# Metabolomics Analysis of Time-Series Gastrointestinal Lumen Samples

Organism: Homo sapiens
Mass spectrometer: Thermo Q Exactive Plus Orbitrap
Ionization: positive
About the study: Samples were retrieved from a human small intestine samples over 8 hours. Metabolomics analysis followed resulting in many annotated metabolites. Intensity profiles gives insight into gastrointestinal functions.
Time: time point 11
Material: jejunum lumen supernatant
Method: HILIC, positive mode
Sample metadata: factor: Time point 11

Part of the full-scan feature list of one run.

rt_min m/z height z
9.55 654.3241 6.1e5 2
9.55 184.0739 5.8e5 -
9.55 382.1730 5.4e5 -
9.55 574.2635 5.2e5 1
9.56 599.7976 3.2e6 2
9.56 527.1595 2.7e6 1
9.56 160.1023 1.5e6 -
9.56 342.1404 1.4e6 1
9.56 115.1029 1.3e6 -
9.56 157.0748 1.1e6 1
9.56 828.4220 9.8e5 3
9.56 170.0928 9.6e5 -
9.56 332.1572 8.4e5 -
9.56 366.1516 7.3e5 -
9.56 292.1146 5.4e5 -
9.56 534.2418 5.3e5 -
9.57 406.1944 2.0e6 1
9.57 550.2354 7.8e5 1
9.57 336.1410 4.3e5 -
9.58 85.0286 1.7e6 -
9.58 234.1819 1.6e6 1
9.58 413.2152 1.5e6 1
9.58 315.2035 1.3e6 -
9.58 127.0393 1.1e6 -
9.58 373.2202 1.0e6 -
9.58 333.2141 6.7e5 -
9.58 252.1349 5.5e5 -
9.58 514.2997 1.0e6 1
9.58 263.0882 8.7e5 -
9.58 500.2479 8.6e5 1
9.58 191.0665 8.0e5 -
9.58 818.4271 7.6e5 1
9.59 116.0708 1.8e6 -
9.59 409.7173 1.2e6 2
9.59 831.0748 9.8e5 3
9.59 260.1724 7.1e5 -
9.59 214.0307 6.0e5 -
9.60 181.1570 2.8e6 -
9.60 113.1076 2.6e6 -
9.60 130.0978 1.8e6 -
9.60 158.0928 1.5e6 1
9.60 356.2753 6.3e5 -
9.60 434.2621 4.8e5 -
9.60 836.7466 4.6e5 -
9.61 70.0655 1.0e6 -
9.61 262.1042 7.5e5 -
9.61 534.7964 6.4e5 -
9.61 197.1017 5.4e5 -
9.61 446.2619 1.1e6 1
9.61 514.7628 6.5e5 2
9.62 312.1801 5.6e5 2
9.63 97.0287 2.1e6 -
9.63 220.0935 1.7e6 -
9.63 459.2208 9.7e5 1
9.63 679.2901 4.9e5 -
9.64 343.1246 1.7e6 -
9.64 505.1775 8.8e5 -
9.64 163.0605 8.4e5 -
9.64 253.1301 5.9e5 -
9.64 613.3030 4.8e5 2
9.65 294.1619 2.9e6 2
9.65 325.1138 2.7e6 1
9.65 85.0286 2.6e6 -
9.65 72.0810 2.3e6 -
9.65 339.6649 1.8e6 -
9.65 527.1597 1.7e6 -
9.65 587.3162 1.5e6 1
9.65 532.2744 1.1e6 -
9.65 145.0499 1.0e6 -
9.65 614.2897 9.7e5 1
9.65 411.7465 7.5e5 2
9.65 678.3222 7.4e5 1
9.65 291.1307 4.9e5 -
9.65 718.3167 4.7e5 -
9.65 88.0759 2.5e6 -
9.65 348.1524 1.4e6 -
9.65 404.1787 5.5e5 -
9.65 449.2570 4.5e5 2
9.65 410.7202 4.3e5 -
9.66 247.1045 1.7e6 -
9.66 246.1820 8.7e5 -
9.66 447.1078 8.0e5 -
9.66 276.1199 7.7e5 -
9.67 113.1076 2.2e6 -
9.67 118.0865 2.0e6 -
9.67 317.1940 1.2e6 -
9.67 214.1468 6.5e5 -
9.67 154.1571 6.0e5 -
9.67 385.7250 1.3e6 2
9.67 92.1312 1.2e6 -
9.67 292.6563 7.3e5 -
9.67 409.2327 6.3e5 2
9.67 101.1076 5.2e5 -
9.67 770.4429 5.1e5 -
9.67 293.2191 4.9e5 -
9.68 111.0919 1.7e6 -
9.68 389.1789 1.5e6 1
9.68 847.4385 8.1e5 2
9.68 712.3533 6.1e5 -
9.68 214.0344 6.1e5 -
9.68 782.8984 5.0e5 2
9.68 688.3530 4.6e5 2
9.69 765.7234 9.2e5 3
9.69 169.0953 7.0e5 -
9.69 214.1502 4.5e5 -
9.70 717.0217 1.5e6 3
9.70 318.2034 1.3e6 1
9.70 374.2153 6.7e5 -
9.70 303.1130 5.7e5 -
9.71 262.1043 9.5e5 -
9.71 322.1252 7.3e5 -
9.71 353.6805 4.6e5 -
9.71 302.1354 4.5e5 -
9.71 367.1733 3.0e6 1
9.71 113.1076 2.3e6 -
9.71 277.1151 1.5e6 -
9.71 886.9418 8.5e5 2
9.71 403.1944 7.7e5 -
9.71 251.1503 5.2e5 2
9.72 117.0994 1.6e6 -
9.72 260.1558 1.3e6 2
9.72 345.2142 1.2e6 1
9.72 359.2046 1.1e6 1
9.72 133.0975 9.9e5 -
9.72 503.2107 7.5e5 -
9.72 375.2250 5.0e5 -
9.73 340.1627 1.3e6 -
9.73 340.1006 9.8e5 -
9.73 705.3461 5.8e5 2
9.73 518.1727 4.8e5 -
9.73 329.1716 4.4e5 -
9.74 221.0774 1.4e6 -
9.74 446.1892 5.2e5 -
9.74 437.1888 2.3e6 1
9.74 363.1519 1.1e6 -
9.74 275.1358 7.9e5 -
9.74 321.1411 4.7e5 -
9.75 386.2155 1.5e6 1
9.75 446.2622 6.1e5 -
9.76 387.1997 8.8e5 -
9.76 396.1625 7.5e5 1
9.76 833.4139 6.0e5 3
9.76 247.1407 5.9e5 -
9.76 414.1613 5.8e5 -
9.76 405.1624 4.4e5 -
9.77 358.1731 1.9e6 1
9.77 333.6647 1.5e6 2
9.77 666.3236 7.8e5 1
9.78 118.0654 2.0e6 -
9.78 838.4148 4.5e5 2
9.78 345.1068 4.4e5 -
9.78 505.1776 2.0e6 1
9.78 219.1345 1.2e6 -
9.78 372.2251 1.0e6 1
9.78 550.2355 7.8e5 -
9.78 598.3330 5.7e5 3
9.78 616.3317 5.4e5 1
9.79 127.0393 1.5e6 -
9.79 459.2574 5.5e5 -
9.79 368.1574 5.0e5 -
9.80 416.2150 3.1e6 1
9.80 689.2128 1.8e6 1
9.80 145.0499 1.1e6 -
9.80 471.1834 9.5e5 1
9.80 598.8260 7.7e5 2
9.80 359.1938 7.6e5 -
9.80 163.0605 6.1e5 -
9.80 69.0337 4.3e5 -
9.81 85.0286 3.0e6 -
9.81 325.1138 2.6e6 -
9.81 97.0287 2.0e6 -
9.81 627.3373 1.2e6 2
9.81 742.3499 7.6e5 1
9.81 385.1842 7.5e5 -
9.82 118.0654 1.9e6 -
9.82 90.0916 1.4e6 -
9.82 487.1669 1.3e6 1
9.82 374.7095 5.1e5 -
9.82 214.0304 4.9e5 -
9.82 578.8107 8.7e5 2
9.82 343.1245 8.3e5 -
9.82 647.3532 6.9e5 2
9.82 476.2113 6.2e5 1
9.82 432.1737 6.0e5 -
9.82 550.2998 5.8e5 2
9.83 360.1510 2.5e6 1
9.83 675.8636 1.4e6 2
9.83 372.1523 1.2e6 1
9.83 184.9861 1.0e6 -
9.83 488.1986 9.9e5 1
9.83 502.2623 5.5e5 -
9.83 457.7393 5.4e5 2
9.83 437.7436 5.1e5 2
9.83 600.2958 4.7e5 2
9.84 435.1378 1.2e6 -
9.84 359.2043 9.5e5 1
9.84 774.4016 9.3e5 1
9.84 388.2201 9.1e5 1
9.84 387.7044 6.4e5 2
9.84 668.3459 5.8e5 2
